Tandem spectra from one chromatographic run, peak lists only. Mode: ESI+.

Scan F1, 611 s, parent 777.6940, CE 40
400.0067:84%
328.9987:100%
278.0525:77%
182.1284:87%
132.0236:77%

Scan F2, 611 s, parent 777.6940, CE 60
775.4651:100%
766.1759:85%
273.2698:76%
179.7955:85%
59.9127:59%
54.0554:60%

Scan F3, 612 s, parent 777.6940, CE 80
491.5235:68%
338.2189:74%
143.2446:72%
135.5695:73%
91.7249:59%
91.6464:100%
78.9991:73%

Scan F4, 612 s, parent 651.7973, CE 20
391.3833:100%
251.8389:88%
184.0833:72%
57.9321:67%

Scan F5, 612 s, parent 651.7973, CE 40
204.7987:80%
199.3395:79%
192.7847:100%
100.4185:95%
91.6464:93%
79.8554:71%
58.6343:61%

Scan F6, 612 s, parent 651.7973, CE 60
485.7850:99%
450.4133:93%
347.3686:81%
147.9623:99%
146.1107:100%
122.0097:79%
109.8824:83%

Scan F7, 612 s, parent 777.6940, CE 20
609.5248:85%
365.3845:93%
326.9860:85%
292.3651:100%
288.7612:80%
94.9391:96%

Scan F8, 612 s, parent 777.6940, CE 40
454.2976:100%
292.7017:84%
261.8371:91%
96.9939:77%

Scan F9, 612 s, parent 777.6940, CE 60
685.3875:100%
654.1129:87%
544.2303:91%
327.3158:81%
279.7048:72%
193.9517:75%
95.9122:64%

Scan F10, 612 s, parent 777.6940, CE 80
713.5950:99%
453.0910:96%
388.3969:90%
151.8660:100%
66.9276:91%
65.0120:81%

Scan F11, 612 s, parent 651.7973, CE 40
599.4082:91%
473.3336:100%
345.1432:83%
64.9690:71%
53.0109:58%

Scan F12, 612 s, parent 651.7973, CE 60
444.7461:67%
152.2318:58%
127.0015:59%
91.6451:100%
70.1665:51%
67.6313:53%
57.2096:43%

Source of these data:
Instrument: Thermo Q Exactive Orbitrap
Run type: standard
Material: 3,5,3',5'-L-tetraiodothyronine (T4)
Dose: 2nM
Run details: chromatography: Reversed phase; Merck Supelco Ascentis Express C18 (150 x 2.1mm,2.7um); standard: 2nM 3,5,3’5’-L-tetraiodothyronine
Project: Spectral information for 3,5,3’-L-triiodothyronine (T3) and 3,5,3’5’-L-tetraiodothyronine (T4) from synthetic standards
